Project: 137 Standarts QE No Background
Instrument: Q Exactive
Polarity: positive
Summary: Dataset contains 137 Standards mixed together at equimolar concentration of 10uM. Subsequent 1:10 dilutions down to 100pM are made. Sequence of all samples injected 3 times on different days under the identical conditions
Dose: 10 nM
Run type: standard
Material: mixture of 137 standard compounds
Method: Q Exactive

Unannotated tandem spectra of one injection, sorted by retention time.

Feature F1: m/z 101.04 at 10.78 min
	83.050 | 100
	84.081 | 82
	84.069 | 74
	89.003 | 30
	84.089 | 15
	86.085 | 9
	85.053 | 8

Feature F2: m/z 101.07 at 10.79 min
	101.071 | 100
	83.050 | 30
	84.081 | 26
	84.069 | 17
	89.003 | 11
	90.001 | 6
	84.090 | 5
	86.084 | 5
	98.008 | 3
	86.044 | 1
	84.045 | 1
	83.086 | 1
	85.053 | 1
	94.028 | 1

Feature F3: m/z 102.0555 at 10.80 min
	84.053 | 100
	85.085 | 98
	99.007 | 71
	91.001 | 59
	85.073 | 59

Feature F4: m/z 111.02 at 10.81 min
	88.005 | 100
	97.010 | 36
	94.066 | 9
	78.999 | 5
	96.056 | 5
	96.069 | 4
	93.070 | 4
	84.082 | 3
	83.061 | 3

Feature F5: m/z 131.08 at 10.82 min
	88.005 | 100
	85.077 | 47
	97.010 | 42
	115.964 | 19
	98.048 | 17
	107.951 | 8
	79.000 | 4
	116.972 | 4
	89.940 | 3
	83.065 | 2

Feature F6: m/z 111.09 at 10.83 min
	111.092 | 100
	88.005 | 34
	97.010 | 12
	94.066 | 3
	78.999 | 2
	96.056 | 1
	83.061 | 1
	96.069 | 1
	84.081 | 1

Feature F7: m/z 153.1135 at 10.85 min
	112.087 | 100
	153.114 | 44
	136.087 | 26
	111.092 | 17
	95.061 | 13
	110.072 | 11
	97.065 | 10
	85.077 | 7
	109.102 | 6
	135.117 | 5
	111.080 | 5
	93.071 | 5
	107.086 | 5
	83.050 | 5

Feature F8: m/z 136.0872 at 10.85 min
	136.087 | 100
	95.061 | 44
	109.077 | 24
	96.069 | 21
	83.061 | 3
	119.061 | 3
	82.066 | 2
	94.074 | 2
	91.055 | 2
	127.830 | 1
	107.061 | 1

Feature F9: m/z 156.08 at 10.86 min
	110.072 | 100
	98.048 | 31
	139.074 | 25
	114.066 | 8
	97.077 | 5
	156.077 | 2
	112.088 | 2
	98.097 | 2
	113.108 | 1
	111.092 | 1
	84.057 | 1
	138.102 | 1
	87.093 | 1
	86.061 | 1

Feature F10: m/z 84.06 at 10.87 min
	84.056 | 100
	84.045 | 89
	84.064 | 48
	84.081 | 13

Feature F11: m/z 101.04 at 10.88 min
	83.050 | 100
	84.081 | 68
	84.069 | 62
	89.003 | 40
	90.002 | 9
	77.963 | 7

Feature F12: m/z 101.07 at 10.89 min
	101.071 | 100
	83.050 | 29
	84.081 | 24
	84.069 | 16
	89.002 | 9
	98.008 | 4
	84.089 | 3
	86.044 | 3
	90.001 | 3
	86.085 | 3
	85.053 | 1
	84.045 | 1
	83.086 | 1
	76.040 | 1

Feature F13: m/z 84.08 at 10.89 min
	84.056 | 100
	84.045 | 78
	84.064 | 49
	84.081 | 12
	83.061 | 1

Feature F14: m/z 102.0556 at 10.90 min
	85.085 | 100
	90.001 | 95
	84.081 | 89
	84.053 | 80
	91.001 | 67

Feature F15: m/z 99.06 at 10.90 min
	82.066 | 100
	81.071 | 15
	88.005 | 14
	79.055 | 2

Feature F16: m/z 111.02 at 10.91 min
	88.005 | 100
	97.010 | 36
	94.066 | 7
	78.999 | 5
	96.056 | 3
	84.081 | 3
	96.069 | 3
	83.061 | 3
	93.071 | 2

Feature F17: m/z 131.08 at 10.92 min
	88.005 | 100
	85.077 | 85
	97.010 | 41
	98.048 | 28
	115.964 | 25
	89.940 | 13
	107.951 | 6
	121.966 | 5
	116.972 | 4
	86.060 | 3
	79.000 | 3

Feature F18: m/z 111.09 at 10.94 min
	111.092 | 100
	88.005 | 42
	97.010 | 14
	94.066 | 3
	79.000 | 2
	96.056 | 2
	96.069 | 1
	83.061 | 1
	93.070 | 1
	84.081 | 1

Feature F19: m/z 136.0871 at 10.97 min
	136.087 | 100
	95.061 | 36
	109.076 | 22
	96.069 | 17
	119.061 | 2
	107.061 | 2
	108.089 | 2
	83.061 | 2
	93.045 | 1
	91.055 | 1
	94.048 | 1
	107.086 | 1
	108.056 | 1
	94.066 | 1

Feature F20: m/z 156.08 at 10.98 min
	110.072 | 100
	98.048 | 32
	139.074 | 32
	114.067 | 8
	123.079 | 2
	97.076 | 2
	156.078 | 1
	114.103 | 1
	85.040 | 1

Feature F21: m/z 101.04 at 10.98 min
	83.050 | 100
	84.081 | 76
	84.069 | 51
	89.002 | 37
	87.934 | 7
	89.007 | 7
	80.997 | 7

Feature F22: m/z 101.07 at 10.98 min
	101.071 | 100
	83.050 | 35
	84.081 | 23
	84.069 | 22
	89.003 | 10
	84.089 | 3
	98.007 | 2
	77.012 | 2

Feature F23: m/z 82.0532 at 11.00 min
	82.053 | 100
	82.066 | 90
	82.049 | 47
	81.045 | 35

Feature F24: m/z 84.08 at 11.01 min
	84.056 | 100
	84.045 | 89
	84.064 | 47
	84.081 | 15
	83.061 | 1

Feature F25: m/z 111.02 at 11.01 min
	88.005 | 100
	97.010 | 34
	94.066 | 8
	79.000 | 7
	96.069 | 4
	96.056 | 3
	84.082 | 3
	83.061 | 3
	93.071 | 2

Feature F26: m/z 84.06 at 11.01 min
	84.056 | 100
	84.045 | 86
	84.064 | 46
	84.081 | 13

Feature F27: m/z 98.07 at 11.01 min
	98.072 | 100
	81.045 | 21
	87.005 | 5
	81.053 | 5
	83.057 | 1
	78.000 | 1
	81.070 | 1

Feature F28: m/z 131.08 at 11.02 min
	88.005 | 100
	85.077 | 46
	97.010 | 39
	115.964 | 26
	98.048 | 14
	107.951 | 8
	79.000 | 8
	89.941 | 8
	116.973 | 6
	121.966 | 3
	98.085 | 2

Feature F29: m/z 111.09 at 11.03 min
	111.092 | 100
	88.005 | 42
	97.010 | 16
	94.066 | 3
	96.056 | 2
	79.000 | 1
	96.069 | 1
	83.061 | 1
	84.082 | 1
	82.066 | 1
	93.071 | 1

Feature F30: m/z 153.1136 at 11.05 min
	112.087 | 100
	153.114 | 39
	136.087 | 25
	111.092 | 16
	95.061 | 11
	85.077 | 8
	110.072 | 7
	97.065 | 7
	109.102 | 5
	135.117 | 5
	111.080 | 4
	107.086 | 4
	83.050 | 4
	93.070 | 3

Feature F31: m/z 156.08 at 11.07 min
	110.072 | 100
	98.048 | 26
	139.074 | 24
	114.067 | 7
	97.076 | 3
	156.077 | 2
	111.091 | 1
	113.071 | 1

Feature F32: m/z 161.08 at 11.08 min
	120.056 | 100
	161.082 | 91
	93.045 | 40
	79.030 | 27
	121.064 | 20
	134.072 | 18
	119.061 | 11
	95.061 | 8
	96.045 | 7
	133.065 | 7
	114.957 | 4
	117.070 | 3
	108.056 | 3
	111.055 | 3

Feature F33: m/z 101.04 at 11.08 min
	83.050 | 100
	84.069 | 59
	84.082 | 55
	89.002 | 28
	90.001 | 23
	84.089 | 13
	86.084 | 10
	82.115 | 6

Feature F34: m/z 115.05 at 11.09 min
	82.053 | 100
	97.065 | 89
	115.051 | 53
	97.040 | 5
	87.056 | 5
	79.055 | 4
	98.060 | 3
	97.102 | 2
	103.960 | 2

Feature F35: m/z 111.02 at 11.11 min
	88.005 | 100
	97.010 | 36
	94.066 | 7
	79.000 | 3
	96.056 | 3
	96.069 | 3
	93.071 | 3
	83.061 | 2
	84.081 | 2

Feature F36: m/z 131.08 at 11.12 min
	88.005 | 100
	97.010 | 28
	85.077 | 28
	115.964 | 15
	98.048 | 8
	89.941 | 5
	79.000 | 5
	107.951 | 4
	116.972 | 4
	121.966 | 2

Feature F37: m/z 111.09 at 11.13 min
	111.092 | 100
	88.005 | 45
	97.010 | 17
	94.066 | 3
	79.000 | 1
	93.071 | 1
	96.069 | 1
	96.056 | 1
	83.061 | 1
	84.081 | 1
	82.066 | 1

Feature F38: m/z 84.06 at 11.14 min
	84.056 | 100
	76.106 | 1

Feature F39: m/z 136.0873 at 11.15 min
	136.087 | 100
	95.061 | 46
	109.077 | 30
	96.069 | 21
	119.061 | 6
	83.061 | 5
	93.046 | 2
	107.061 | 2
	108.090 | 2
	82.066 | 2
	81.045 | 1

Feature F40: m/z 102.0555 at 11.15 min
	91.001 | 100
	84.053 | 69

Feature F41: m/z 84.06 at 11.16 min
	84.056 | 100
	80.048 | 1
	79.041 | 1

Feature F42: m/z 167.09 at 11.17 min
	125.082 | 100
	167.093 | 21
	150.103 | 10
	109.076 | 5
	149.023 | 3
	126.102 | 2
	124.087 | 2
	85.077 | 2
	98.072 | 1
	121.102 | 1

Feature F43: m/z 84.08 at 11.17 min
	84.056 | 100
	84.045 | 73
	84.064 | 45
	84.081 | 14
	83.061 | 1

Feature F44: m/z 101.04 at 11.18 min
	83.050 | 100
	84.081 | 86
	84.069 | 45
	89.003 | 35
	86.085 | 21
	98.008 | 10
	84.045 | 5

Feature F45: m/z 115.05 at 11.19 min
	97.065 | 100
	82.053 | 88
	115.050 | 45
	79.055 | 5
	98.061 | 5
	87.056 | 5
	97.040 | 4
	97.102 | 3
	98.097 | 3
	98.080 | 3
	98.048 | 3
	109.103 | 2

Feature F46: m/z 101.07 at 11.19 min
	101.071 | 100
	83.050 | 35
	84.081 | 27
	84.069 | 17
	89.003 | 14
	90.001 | 8
	98.008 | 4
	84.090 | 4
	86.085 | 4
	86.044 | 3
	84.045 | 2
	99.006 | 1
	85.053 | 1
	85.040 | 1

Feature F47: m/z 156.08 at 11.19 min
	110.072 | 100
	98.048 | 28
	139.074 | 25
	114.067 | 7
	97.077 | 4
	156.077 | 2
	85.040 | 2
	84.056 | 2
	86.072 | 1
	98.097 | 1

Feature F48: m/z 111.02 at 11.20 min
	88.005 | 100
	97.010 | 32
	79.000 | 5
	94.066 | 5
	96.056 | 3
	96.069 | 2
	93.070 | 2
	83.061 | 1
	84.081 | 1

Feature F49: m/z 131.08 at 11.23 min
	88.005 | 100
	85.077 | 71
	97.010 | 37
	98.048 | 26
	115.965 | 21
	107.951 | 16
	89.941 | 13
	116.972 | 7
	121.967 | 6
	79.000 | 6
	89.061 | 4
	112.154 | 3

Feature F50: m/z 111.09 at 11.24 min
	111.092 | 100
	88.005 | 44
	97.010 | 14
	94.066 | 3
	79.000 | 2
	96.056 | 1
	96.069 | 1
	83.061 | 1
	84.081 | 1
	93.070 | 1

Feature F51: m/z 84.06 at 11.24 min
	84.056 | 100
	84.045 | 76
	84.064 | 38
	84.081 | 9
	83.061 | 1

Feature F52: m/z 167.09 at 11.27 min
	125.083 | 100
	167.093 | 21
	150.103 | 11
	109.076 | 5
	149.024 | 3
	124.087 | 2
	126.103 | 2
	85.077 | 2
	107.086 | 2
	98.072 | 1
	111.092 | 1
	126.066 | 1
	121.101 | 1
	112.087 | 1

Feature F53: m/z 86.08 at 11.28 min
	86.085 | 100
	86.080 | 69
	86.061 | 42
	86.044 | 34
	85.077 | 28
	86.074 | 13
	86.037 | 8

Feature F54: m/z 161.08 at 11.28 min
	120.056 | 100
	161.082 | 92
	93.045 | 37
	79.030 | 25
	121.064 | 24
	134.072 | 14
	96.045 | 12
	95.061 | 8
	119.061 | 8
	114.957 | 8
	117.071 | 4
	111.056 | 4
	108.056 | 3
	107.061 | 2

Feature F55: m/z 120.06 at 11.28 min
	120.056 | 100
	105.070 | 55
	79.030 | 43
	93.045 | 37
	92.058 | 5
	111.866 | 3
	80.038 | 2

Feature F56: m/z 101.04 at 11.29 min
	83.050 | 100
	84.082 | 72
	84.069 | 44
	89.003 | 33
	98.008 | 12
	84.090 | 11

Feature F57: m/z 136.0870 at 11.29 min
	136.087 | 100
	95.061 | 41
	109.077 | 31
	96.069 | 19
	119.061 | 9
	83.061 | 6
	93.045 | 2
	108.090 | 2
	121.064 | 2
	78.003 | 1
	94.048 | 1
	108.056 | 1

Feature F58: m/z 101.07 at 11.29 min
	101.071 | 100
	83.050 | 35
	84.081 | 20
	89.003 | 19
	84.069 | 17
	90.002 | 8
	98.008 | 6
	84.090 | 4
	86.043 | 4
	86.085 | 2
	84.045 | 1
	85.041 | 1

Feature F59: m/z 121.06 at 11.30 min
	81.045 | 100
	93.070 | 25
	91.055 | 6

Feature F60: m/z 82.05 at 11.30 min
	82.053 | 100
	82.049 | 55
	76.084 | 5

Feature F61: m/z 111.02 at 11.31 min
	88.005 | 100
	97.010 | 30
	78.999 | 5
	94.066 | 4
	96.069 | 3
	93.071 | 2
	96.056 | 2
	83.061 | 2
	84.081 | 1
	106.015 | 1
	98.962 | 1

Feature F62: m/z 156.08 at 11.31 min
	110.072 | 100
	98.048 | 32
	139.074 | 27
	114.067 | 7
	97.077 | 2
	123.079 | 1
	85.041 | 1
	98.097 | 1
	139.123 | 1

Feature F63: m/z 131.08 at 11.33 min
	88.005 | 100
	97.010 | 33
	85.077 | 24
	115.965 | 18
	116.972 | 6
	79.000 | 5
	98.048 | 5
	89.941 | 4
	107.951 | 2
	121.967 | 1
	125.002 | 1

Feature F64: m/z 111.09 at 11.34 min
	111.092 | 100
	88.005 | 47
	97.010 | 21
	94.066 | 4
	79.000 | 2
	96.069 | 1
	96.056 | 1
	83.061 | 1

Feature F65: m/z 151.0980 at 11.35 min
	151.098 | 100
	111.080 | 72
	110.072 | 43
	107.086 | 17
	124.087 | 13
	134.071 | 12
	109.076 | 9
	84.056 | 7
	83.061 | 5
	109.102 | 4
	109.065 | 3
	133.101 | 3
	123.080 | 3
	93.070 | 2

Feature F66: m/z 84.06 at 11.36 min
	84.056 | 100
	84.045 | 73
	84.064 | 47
	84.081 | 14
	83.061 | 1

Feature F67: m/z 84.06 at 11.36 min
	84.056 | 100
	84.045 | 80
	84.064 | 49
	84.081 | 13

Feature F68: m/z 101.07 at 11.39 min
	101.071 | 100
	83.050 | 35
	84.081 | 24
	89.002 | 15
	84.069 | 15
	90.001 | 8
	98.008 | 7
	86.044 | 3
	86.085 | 3
	99.007 | 2
	77.994 | 2

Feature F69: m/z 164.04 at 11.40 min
	164.043 | 100
	123.092 | 42
	122.072 | 23
	113.964 | 23
	124.083 | 21
	93.943 | 20

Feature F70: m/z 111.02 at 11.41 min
	88.005 | 100
	97.010 | 38
	79.000 | 4
	94.066 | 3
	106.015 | 2
	96.056 | 2
	93.070 | 1
	84.081 | 1
	96.069 | 1
	83.061 | 1

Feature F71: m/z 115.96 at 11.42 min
	92.949 | 100
	93.037 | 46
	75.027 | 32
	83.057 | 6
	98.069 | 5
	85.911 | 5
	77.106 | 4

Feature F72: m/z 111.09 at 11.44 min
	111.092 | 100
	88.005 | 54
	97.010 | 26
	94.066 | 3
	79.000 | 2
	96.069 | 1
	83.061 | 1
	96.056 | 1
	93.071 | 1

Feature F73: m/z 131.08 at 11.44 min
	88.005 | 100
	85.077 | 40
	97.010 | 36
	115.965 | 19
	98.048 | 11
	116.972 | 11
	89.941 | 8
	107.951 | 7
	79.000 | 6
	98.085 | 2
	97.076 | 2
	131.082 | 2
	114.869 | 1
	77.095 | 1

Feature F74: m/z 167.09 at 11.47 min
	125.082 | 100
	167.093 | 19
	150.103 | 11
	109.077 | 5
	149.023 | 3
	126.103 | 3
	124.087 | 3
	110.084 | 2
	112.087 | 1
	111.092 | 1
	107.086 | 1

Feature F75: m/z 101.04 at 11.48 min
	83.050 | 100
	89.003 | 55
	84.081 | 54
	84.069 | 43
	98.008 | 23
	84.090 | 22
	90.001 | 22
	85.053 | 6
	86.043 | 5

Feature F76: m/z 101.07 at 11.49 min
	101.071 | 100
	83.050 | 43
	89.003 | 33
	84.081 | 25
	84.069 | 17
	90.001 | 9
	98.008 | 9
	84.090 | 5
	86.043 | 4
	86.085 | 4
	99.007 | 2
	84.045 | 1
	83.086 | 1
	85.040 | 1

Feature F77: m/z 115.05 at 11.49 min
	82.053 | 100
	97.065 | 77
	115.051 | 39
	97.076 | 12
	79.055 | 4
	98.048 | 4
	97.040 | 4
	97.029 | 3
	98.097 | 2
	87.093 | 2
	85.077 | 2
	85.040 | 2
	98.080 | 2

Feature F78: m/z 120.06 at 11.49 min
	105.070 | 100
	79.030 | 75
	93.045 | 65
	92.058 | 9
	78.931 | 6
	116.972 | 6
	91.055 | 4

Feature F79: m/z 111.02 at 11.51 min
	88.005 | 100
	97.010 | 45
	94.066 | 6
	78.999 | 4
	96.056 | 2
	106.015 | 2
	83.061 | 2
	96.069 | 2
	98.962 | 2
	93.070 | 1
	84.081 | 1

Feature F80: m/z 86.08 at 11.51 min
	86.085 | 100
	86.080 | 63
	86.044 | 34
	86.061 | 33
	85.077 | 25
	86.037 | 6

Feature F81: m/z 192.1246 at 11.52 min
	192.125 | 100
	151.098 | 44
	110.071 | 41
	111.079 | 19
	175.098 | 18
	150.103 | 16
	149.082 | 15
	152.106 | 13
	109.077 | 7
	133.076 | 7
	112.088 | 6
	134.072 | 6
	83.061 | 5
	124.088 | 5

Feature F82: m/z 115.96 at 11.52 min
	92.949 | 100
	93.037 | 32
	75.027 | 31
	83.057 | 10
	110.959 | 7
	97.101 | 4
	98.069 | 4

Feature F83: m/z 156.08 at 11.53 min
	110.072 | 100
	98.048 | 21
	139.074 | 21
	114.066 | 6
	85.040 | 2
	84.057 | 1
	123.080 | 1
	97.077 | 1

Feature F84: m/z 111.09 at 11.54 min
	111.092 | 100
	88.005 | 58
	97.010 | 27
	94.066 | 3
	79.000 | 2
	96.069 | 2
	96.056 | 1
	98.962 | 1
	84.081 | 1
	106.015 | 1

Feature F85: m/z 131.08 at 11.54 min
	88.005 | 100
	97.010 | 33
	85.077 | 29
	115.964 | 19
	98.048 | 8
	116.972 | 7
	79.000 | 6
	89.941 | 6
	107.951 | 4
	121.966 | 4
	87.005 | 1
	120.965 | 1
	106.016 | 1
	84.095 | 1

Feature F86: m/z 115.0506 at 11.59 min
	82.053 | 100
	97.065 | 69
	115.051 | 42
	97.076 | 14
	98.060 | 8
	97.040 | 7
	98.048 | 3
	87.056 | 3
	79.055 | 3
	97.102 | 2
	85.076 | 2
	98.097 | 2

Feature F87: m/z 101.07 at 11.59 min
	101.071 | 100
	83.050 | 41
	89.003 | 36
	84.082 | 21
	84.069 | 13
	98.008 | 13
	90.001 | 8
	99.006 | 7
	84.089 | 3
	85.053 | 2
	76.934 | 2
	86.085 | 2
	84.045 | 1

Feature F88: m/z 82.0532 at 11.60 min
	82.053 | 100
	82.066 | 73
	82.049 | 48
	81.045 | 30

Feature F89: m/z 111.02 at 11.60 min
	88.005 | 100
	97.010 | 43
	79.000 | 4
	94.066 | 4
	96.056 | 3
	106.015 | 2
	93.070 | 2
	96.069 | 2
	83.061 | 1

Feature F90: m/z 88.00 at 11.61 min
	88.076 | 100
	88.096 | 49
	88.113 | 19
	88.022 | 12
	88.005 | 11
	88.040 | 4

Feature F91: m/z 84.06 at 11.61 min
	84.056 | 100
	84.045 | 65
	84.064 | 58
	84.081 | 15
	83.061 | 1
